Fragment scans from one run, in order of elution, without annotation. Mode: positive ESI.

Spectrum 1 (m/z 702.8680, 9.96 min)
419.3311 35, 362.9122 92, 294.9417 154, 246.9321 31, 227.9529 60
226.9517 1000, 226.9003 56, 216.9084 46, 184.0753 44, 158.9657 256
134.9975 64

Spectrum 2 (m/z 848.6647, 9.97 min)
848.6668 1000, 846.6454 49, 778.6936 49, 466.9325 49, 448.9101 49
336.9252 49, 243.9428 70, 226.9352 156, 226.9073 60, 218.9174 52
216.9220 115, 216.9082 82, 200.9527 101, 200.9348 78, 174.9347 49
158.9664 194, 149.1199 63, 107.9628 60, 106.9217 54

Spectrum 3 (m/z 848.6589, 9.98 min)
848.6555 1000, 484.3223 47, 376.9309 52, 336.9253 50, 284.9029 49
226.9552 328, 218.9164 77, 216.9228 52, 210.0001 53, 200.9493 147
169.0239 58, 158.9588 75, 158.9456 52, 135.0055 66

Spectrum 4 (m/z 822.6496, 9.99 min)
822.6469 1000, 686.4451 95, 685.4318 177, 685.3913 90, 685.3405 40
414.8551 45, 343.2136 38, 298.0248 57, 264.2614 140, 252.2753 45
243.9469 43, 226.9539 143, 216.9190 44, 200.9574 43, 158.9619 54
146.9602 43, 134.9959 67

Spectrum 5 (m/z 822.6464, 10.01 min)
822.6434 1000, 741.5616 18, 686.4060 35, 685.4354 44, 660.5701 20
638.6013 17, 322.8502 17, 278.9637 16, 265.2818 19, 264.2676 74
226.9500 77, 226.8993 26, 216.9187 51, 158.9608 23

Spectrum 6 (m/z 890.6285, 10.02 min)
825.6534 37, 824.6486 187, 824.4565 46, 823.6470 442, 823.5756 225
823.3487 36, 822.6488 1000, 822.4584 39, 686.3907 31, 270.9752 48
226.9521 206, 216.9202 54, 200.9477 34, 174.9469 33, 158.9654 37
135.0025 48, 134.9881 35, 112.0868 31

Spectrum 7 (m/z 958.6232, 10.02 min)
826.6844 44, 825.6735 80, 824.6418 148, 824.5439 47, 823.6439 575
822.7409 56, 822.6480 1000, 412.8510 79, 362.9202 45, 284.9134 52
226.9460 299, 218.9123 81, 216.9491 42, 200.9488 50

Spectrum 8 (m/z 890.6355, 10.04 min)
844.5829 39, 825.6478 28, 825.5139 29, 824.6372 190, 823.6522 542
823.4922 41, 822.6434 1000, 822.4831 39, 822.3787 33, 753.5329 24
360.3133 27, 299.0609 28, 259.0278 23, 236.0363 28, 226.9541 117
216.9249 42, 200.9518 40, 158.9662 35, 135.0044 29

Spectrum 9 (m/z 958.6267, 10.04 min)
844.5718 53, 825.6167 46, 824.6827 155, 824.6385 106, 823.6415 688
822.6389 1000, 755.5281 47, 424.9209 41, 379.9000 40, 226.9520 241
216.9227 83, 158.9646 94

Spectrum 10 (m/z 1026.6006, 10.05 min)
845.6442 175, 844.6796 73, 844.6102 250, 824.6510 69, 823.6459 545
823.5591 74, 822.6484 1000, 822.5236 110, 822.3640 81, 474.9267 55
420.8407 64, 226.9482 308, 216.9183 60, 161.0230 55, 158.9666 79

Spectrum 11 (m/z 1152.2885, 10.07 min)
1152.2913 1000, 823.6204 278, 822.6501 168, 507.0951 80, 472.9229 100
406.9643 84, 373.0780 151, 372.1147 86, 359.0265 112, 357.0712 216
357.0291 95, 356.0670 152, 355.0576 269, 301.0516 161, 299.0576 122
270.9866 87, 226.9518 158, 212.9071 86, 158.9645 136

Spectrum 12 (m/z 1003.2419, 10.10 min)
1003.2304 1000, 1001.2525 57, 864.4240 54, 822.6299 59, 575.0536 52
528.8448 77, 498.8834 52, 460.8846 55, 432.0833 52, 430.9039 113
429.0805 56, 372.0902 76, 357.0612 71, 356.0590 58, 355.0744 104
342.0174 61, 300.0427 65, 299.0521 144, 285.0185 61, 227.9595 79
226.9526 211, 200.9378 85

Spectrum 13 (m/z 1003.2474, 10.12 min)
1003.2499 1000, 431.0787 46, 430.9186 51, 392.8862 39, 375.0780 42
374.0571 34, 373.0764 45, 371.0995 95, 362.9146 48, 360.0249 61
359.0347 40, 358.0684 34, 357.0614 51, 356.0565 73, 355.0739 92
301.0488 43, 300.0583 31, 299.0609 75, 285.0118 35, 226.9479 118
225.0509 38, 158.9632 57

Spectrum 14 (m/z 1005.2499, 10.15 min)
1005.2552 1000, 1003.2418 982, 1003.0195 70, 1002.2408 52, 870.9799 59
697.8514 45, 600.8610 54, 598.8169 46, 461.8737 48, 438.9811 45
430.9165 152, 373.0913 64, 362.9250 167, 300.0650 99, 299.0616 48
294.9347 46, 270.9656 64, 226.9511 499, 216.9250 62, 158.9696 47
140.0715 56, 120.0040 45

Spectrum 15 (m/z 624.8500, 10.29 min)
623.0217 131, 622.9689 63, 622.0259 1000, 558.0233 57, 540.0019 233
539.9571 52, 477.9861 171, 455.9702 57, 413.9745 109, 393.9469 90
355.0561 42, 351.9659 51, 340.3445 50, 331.9572 76, 246.9639 48
227.9526 60, 226.9498 293, 218.9138 109, 216.9203 155, 200.9516 45
176.0576 46, 158.9642 231

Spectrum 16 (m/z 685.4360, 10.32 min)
685.4361 1000, 618.5175 82, 617.5146 70, 617.4699 98, 359.0280 57
345.2335 47, 281.0038 97, 226.9509 129, 225.0482 51, 216.9195 94
216.8998 80, 200.9266 52, 158.9629 76, 135.0036 87, 95.0850 63

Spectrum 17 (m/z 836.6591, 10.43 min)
836.6528 1000, 832.6484 29, 566.7928 25, 498.8811 50, 430.9168 123
363.9278 42, 362.9238 166, 362.8848 67, 355.0656 28, 343.2295 30
315.1780 27, 299.1233 30, 294.9364 141, 227.9523 38, 226.9503 908
226.9202 92, 216.9080 48, 162.0566 29, 158.9634 109, 134.9976 26

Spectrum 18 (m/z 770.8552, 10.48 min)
670.6201 25, 431.9236 26, 430.9069 40, 362.9240 104, 362.8843 25
297.9761 23, 294.9061 27, 268.2078 24, 244.1574 23, 227.9509 61
226.9913 33, 226.9505 1000, 226.8942 45, 226.8644 37, 218.9228 31
216.9185 37, 200.9537 25, 190.8486 23, 162.0457 30, 158.9658 164
158.9320 24

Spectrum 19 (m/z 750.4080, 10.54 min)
750.4191 37, 712.4016 91, 712.3586 62, 711.3857 360, 711.2048 45
710.3748 370, 710.2728 47, 709.3821 1000, 709.3041 211, 693.3725 33
693.3015 31, 681.1833 28, 544.2402 29, 352.8943 36, 270.9689 113
245.9641 29, 243.9454 41, 226.9523 82, 226.9296 57, 216.9268 71
158.9572 71, 135.0021 75

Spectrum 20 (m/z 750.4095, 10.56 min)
750.4090 91, 712.3934 187, 712.3186 57, 711.3834 466, 711.2395 31
711.1470 20, 710.3882 336, 710.3287 164, 710.2763 60, 709.3807 1000
709.2249 44, 694.3560 27, 653.3132 25, 294.9362 21, 270.9753 94
259.1118 23, 226.9522 81, 218.9190 36, 216.9214 36, 202.9897 29
158.9637 40, 134.9975 50

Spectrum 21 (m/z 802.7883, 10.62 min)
670.6162 71, 669.5985 63, 668.6003 162, 668.5022 60, 430.9032 75
370.9288 51, 362.9133 100, 324.8995 86, 296.0865 49, 294.9309 80
282.2909 52, 270.9743 93, 226.9510 1000, 216.9066 90, 200.9561 65
158.9631 176

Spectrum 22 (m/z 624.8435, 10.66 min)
623.0327 224, 622.0234 1000, 621.9070 63, 558.0392 90, 558.0079 62
539.9976 205, 539.9579 77, 477.9902 80, 476.0000 51, 455.9883 93
415.9648 56, 333.9435 56, 331.9566 81, 289.9502 62, 287.9489 65
286.9793 48, 270.9880 67, 226.9498 326, 218.9164 80, 216.9218 343
200.9547 105, 158.9528 153

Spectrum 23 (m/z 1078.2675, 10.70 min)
1078.2667 1000, 756.8936 50, 598.8596 44, 566.8809 45, 498.8986 49
430.9133 209, 430.0887 43, 373.0797 62, 371.1015 93, 362.9044 48
361.0283 46, 358.0616 44, 357.0565 62, 356.0578 77, 355.0632 83
299.0505 48, 297.0897 59, 294.9323 63, 270.9808 50, 226.9517 265
226.9191 80, 200.9475 45

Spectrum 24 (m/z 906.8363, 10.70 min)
838.6633 56, 837.6708 52, 837.6175 78, 836.6667 156, 836.6031 40
567.9273 56, 498.9080 90, 431.9282 48, 430.9198 195, 430.8634 76
362.9245 282, 314.9940 34, 306.2199 37, 294.9366 102, 294.1171 36
270.9675 63, 227.9543 86, 226.9507 1000, 216.9234 48, 160.0367 48
158.9658 197, 134.9984 75

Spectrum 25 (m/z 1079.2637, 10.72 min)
1079.2646 982, 1077.2694 1000, 1077.0992 205, 600.8743 67, 540.8550 56
532.8792 95, 498.9074 94, 447.8841 56, 430.9109 102, 378.9383 53
362.9329 70, 357.0414 53, 336.9142 79, 294.9366 56, 270.9646 61
260.9459 100, 227.9486 64, 226.9481 412, 200.9452 160, 174.9567 80
158.9572 56, 128.9546 55

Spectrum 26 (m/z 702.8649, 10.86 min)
362.9140 91, 294.9349 111, 294.8973 21, 270.9781 23, 228.9540 24
227.9541 47, 226.9503 1000, 162.0379 21, 158.9645 308, 135.0021 26

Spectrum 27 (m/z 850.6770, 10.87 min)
850.6797 1000, 308.9457 74, 306.8893 57, 270.9779 79, 226.9556 155
216.9087 69, 211.9379 55, 158.9650 151

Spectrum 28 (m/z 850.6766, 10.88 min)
850.6761 1000, 226.9485 123, 218.9010 49, 158.9648 98

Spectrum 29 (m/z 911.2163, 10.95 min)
911.2120 1000, 432.0873 34, 431.0851 73, 430.0852 67, 429.0855 62
415.0462 34, 361.0282 93, 360.0250 105, 359.0198 139, 357.0659 119
356.0677 114, 355.0624 151, 301.0505 42, 300.0559 44, 299.0560 148
241.0947 47, 240.0927 86, 239.0921 223, 226.9516 88, 226.0415 39
225.0404 106, 167.0556 88

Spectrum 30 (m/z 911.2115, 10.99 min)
911.2117 1000, 431.0852 68, 430.0878 87, 429.0826 50, 361.0302 53
360.0266 73, 359.0261 100, 357.0692 91, 356.0667 85, 355.0681 105
301.0556 33, 300.0596 53, 299.0606 130, 285.0059 30, 241.0870 44
240.0930 73, 239.0954 151, 226.9501 47, 226.0433 33, 225.0410 108
221.0800 33, 167.0543 52

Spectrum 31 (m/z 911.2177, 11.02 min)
911.2170 1000, 432.0791 28, 431.0850 48, 430.0849 60, 429.0899 47
419.0021 24, 361.0267 47, 360.0226 40, 359.0284 109, 357.0654 50
356.0654 60, 355.0662 119, 301.0547 34, 300.0599 46, 299.0619 97
241.0931 49, 240.0967 49, 239.0949 114, 226.9514 48, 225.0436 85
221.0866 25, 167.0559 72

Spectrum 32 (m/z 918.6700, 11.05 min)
917.1290 118, 916.2037 374, 916.0688 78, 915.2232 1000, 915.0600 88
915.0118 55, 914.2189 378, 914.1238 73, 854.7169 54, 852.6833 88
851.6676 182, 851.5992 83, 850.6729 576, 850.5371 93, 362.9311 76
311.0878 57, 304.9718 54, 294.9303 52, 243.9316 52, 227.9631 52
226.9470 176, 118.0754 52

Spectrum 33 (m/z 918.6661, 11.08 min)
916.2089 374, 916.0931 84, 915.2161 1000, 915.0211 63, 914.2122 460
914.0331 55, 853.6880 48, 852.6948 146, 851.6766 364, 851.6066 76
850.6934 358, 850.5289 67, 377.0357 48, 362.9369 49, 294.9408 52
226.9491 173, 158.9739 55

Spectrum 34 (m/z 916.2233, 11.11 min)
916.2172 200, 914.2135 623, 914.0577 68, 913.2203 1000, 912.8977 41
912.2232 434, 912.1606 162, 912.0649 27, 911.2126 34, 851.6530 65
850.6876 192, 504.9081 22, 437.8789 23, 437.1843 23, 373.1803 21
362.9359 20, 336.9726 22, 300.0446 21, 287.0887 25, 268.9698 33
226.9550 94, 158.9632 35

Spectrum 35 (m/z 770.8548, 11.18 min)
430.9151 81, 362.9155 99, 332.9611 26, 323.8478 26, 294.9359 125
227.9474 92, 226.9504 1000, 158.9612 206

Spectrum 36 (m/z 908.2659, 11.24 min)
489.0542 116, 431.0927 158, 430.9149 513, 430.0907 221, 429.0916 590
418.9897 186, 362.9272 534, 360.0249 270, 359.0293 590, 357.0654 145
356.0707 391, 355.0640 672, 301.0660 116, 300.0519 196, 299.0652 551
294.9437 162, 240.1001 158, 239.0968 1000, 226.9503 800, 225.0414 573
221.0701 116, 167.0534 291

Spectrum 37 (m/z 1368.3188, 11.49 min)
1303.3188 103, 1302.3352 187, 1301.3256 285, 1300.3027 196, 1299.3582 143
1299.3168 144, 1299.2411 111, 804.1768 116, 803.1798 215, 617.1443 94
616.1329 142, 615.1523 193, 615.1280 130, 544.1263 131, 543.1199 190
542.1218 710, 542.0444 103, 541.1253 1000, 468.1049 175, 467.0990 156
360.0581 104, 359.0541 388

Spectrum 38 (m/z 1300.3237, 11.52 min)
1300.3159 1000, 447.1110 159, 446.1256 165, 431.0928 141, 430.0904 137
429.0882 144, 374.0789 131, 373.0804 254, 372.1085 169, 372.0776 93
371.1013 398, 359.0310 199, 358.0731 105, 357.0663 294, 356.0667 118
355.0698 293, 355.0319 155, 300.0629 112, 299.0644 279, 240.0976 96
239.0881 106, 225.0398 137

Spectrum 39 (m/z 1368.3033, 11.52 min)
1303.3196 178, 1302.3179 228, 1301.3291 292, 1301.2085 106, 1300.3318 248
1299.3494 202, 805.1786 107, 804.1729 162, 803.1746 190, 803.1233 85
617.1554 81, 616.1242 167, 615.1419 265, 544.1269 105, 543.1223 407
542.1260 341, 542.0225 83, 541.1174 1000, 469.1114 106, 467.0992 296
433.0707 117, 359.0471 167

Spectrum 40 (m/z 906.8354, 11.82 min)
498.9061 61, 451.9085 42, 431.0783 87, 430.9062 197, 430.0831 46
429.0834 78, 362.9283 187, 361.0317 63, 360.0179 53, 359.0224 101
355.0655 141, 300.0557 41, 299.0667 115, 295.0968 38, 294.9390 133
239.0891 110, 226.9499 1000, 225.0366 57, 221.0866 80, 200.9585 40
167.0533 53, 158.9561 103

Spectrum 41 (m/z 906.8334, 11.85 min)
498.9019 55, 430.9108 320, 430.0833 69, 429.0731 66, 362.9248 286
360.0332 51, 359.0240 77, 357.0586 77, 356.0633 81, 355.0634 94
355.0161 71, 298.0240 121, 294.9362 248, 243.9329 49, 240.0862 70
239.0938 115, 227.9486 100, 226.9500 1000, 226.0425 53, 225.0157 74
167.0564 63, 158.9652 124

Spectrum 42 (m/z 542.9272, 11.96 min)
540.4875 57, 273.1481 65, 270.9721 204, 204.9827 104, 202.9849 75
200.9536 133, 172.9932 70, 158.9576 76, 135.0023 1000, 134.0186 120
133.9830 54, 132.9855 121

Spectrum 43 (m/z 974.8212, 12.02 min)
566.8844 163, 503.8505 52, 501.9830 57, 498.8998 180, 432.9305 52
430.9731 52, 430.9036 366, 362.9156 468, 315.0047 87, 294.9368 161
294.8982 88, 292.9556 63, 270.9601 99, 227.9533 63, 226.9513 1000
158.9656 177

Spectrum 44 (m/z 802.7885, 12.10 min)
531.0301 48, 528.9732 48, 498.8903 47, 455.3056 47, 430.9257 128
392.8690 79, 362.9010 79, 344.9719 67, 336.9716 46, 294.9459 95
270.9795 63, 244.9789 46, 227.9522 48, 226.9512 1000, 226.8965 115
176.0741 56, 158.9615 187, 135.0034 129

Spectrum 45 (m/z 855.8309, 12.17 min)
537.8483 38, 447.8798 70, 446.8950 38, 430.9171 113, 430.8866 63
379.9044 82, 378.8576 57, 362.9227 118, 362.8557 49, 353.9198 38
336.9184 83, 324.8792 45, 311.9272 56, 310.9201 57, 294.9417 90
243.9419 280, 226.9505 1000, 216.9235 41, 200.9550 39, 200.9346 50
174.9493 41, 158.9680 179

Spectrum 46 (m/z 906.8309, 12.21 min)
770.8586 26, 702.8850 28, 634.8869 41, 566.8888 57, 498.9080 107
431.9186 27, 430.9102 256, 363.9470 22, 362.9272 451, 362.8518 29
336.9286 21, 294.9389 128, 228.9560 34, 227.9551 49, 226.9509 1000
226.8855 32, 158.9635 135

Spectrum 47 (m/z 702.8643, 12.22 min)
430.9139 51, 362.9250 108, 294.9374 38, 227.9538 49, 226.9507 1000
184.0734 34, 158.9635 255

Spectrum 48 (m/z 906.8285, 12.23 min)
702.8635 24, 634.8801 35, 566.8929 77, 498.9015 95, 431.9137 32
430.9118 317, 362.9254 456, 294.9395 64, 227.9547 42, 226.9501 1000
158.9639 95

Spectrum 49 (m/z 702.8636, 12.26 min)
430.9088 61, 362.9267 115, 294.9379 30, 227.9549 45, 226.9503 1000
184.0711 27, 158.9628 165

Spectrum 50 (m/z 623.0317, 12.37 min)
623.0338 919, 558.0145 317, 541.0153 181, 540.0043 1000, 477.9819 323
475.9886 227, 457.9761 50, 455.9882 227, 415.9709 141, 413.9732 181
394.9449 45, 393.9734 253, 391.9526 48, 373.9602 52, 351.9638 92
331.9468 159, 309.9453 47, 291.9362 93, 289.9419 95, 287.9469 60
269.9376 45, 212.9125 47

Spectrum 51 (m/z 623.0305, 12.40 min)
623.0323 928, 558.0228 292, 540.9995 89, 540.0056 1000, 494.0060 51
477.9911 355, 475.9892 234, 455.9861 256, 415.9784 149, 413.9762 158
395.9686 53, 393.9705 230, 391.9877 50, 353.9597 52, 351.9599 92
331.9463 62, 309.9548 56, 291.9324 74, 290.9302 82, 289.9448 90
287.9503 53, 245.9353 56

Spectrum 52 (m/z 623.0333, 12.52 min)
623.0305 861, 558.0171 307, 541.0071 127, 540.0056 1000, 478.9847 47
477.9879 343, 475.9956 198, 457.9779 65, 455.9859 237, 415.9704 144
413.9781 137, 393.9712 234, 373.9670 57, 353.9506 57, 351.9552 72
333.9490 52, 331.9556 121, 329.9602 47, 291.9378 54, 290.9284 44
289.9389 84, 287.9391 44

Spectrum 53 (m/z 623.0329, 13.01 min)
623.0319 953, 558.0188 333, 541.0140 128, 540.0079 1000, 478.9811 44
477.9904 444, 475.9927 244, 457.9849 86, 455.9877 237, 415.9721 147
413.9758 119, 395.9648 47, 393.9699 242, 353.9566 47, 351.9631 109
333.9532 41, 331.9539 117, 291.9382 42, 290.9265 52, 289.9445 106
287.9491 45, 274.9305 43

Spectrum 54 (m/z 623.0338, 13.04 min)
623.0333 888, 559.0241 49, 558.0157 348, 541.0068 123, 540.0067 1000
478.9892 67, 477.9914 446, 475.9951 217, 457.9826 77, 455.9864 192
415.9724 152, 413.9735 140, 393.9677 217, 373.9680 53, 353.9538 59
351.9586 97, 333.9504 58, 331.9511 134, 329.9601 57, 291.9359 46
290.9312 50, 289.9422 88

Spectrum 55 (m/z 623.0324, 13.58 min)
623.0312 868, 559.0203 46, 558.0170 340, 541.0110 119, 540.0056 1000
478.9860 70, 477.9891 379, 475.9961 225, 457.9803 71, 455.9865 200
415.9703 137, 413.9769 158, 395.9679 50, 393.9684 263, 353.9535 46
351.9559 80, 333.9456 65, 331.9536 145, 291.9371 48, 290.9259 49
289.9439 64, 125.9924 47

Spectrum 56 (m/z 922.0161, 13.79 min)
922.0199 1000, 621.9330 53, 545.1831 55, 164.9086 53

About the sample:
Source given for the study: animalia
MS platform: maXis
Preparation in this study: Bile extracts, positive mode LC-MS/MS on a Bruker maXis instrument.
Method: positive mode LC-MS/MS, maXis
Material: bile
Project: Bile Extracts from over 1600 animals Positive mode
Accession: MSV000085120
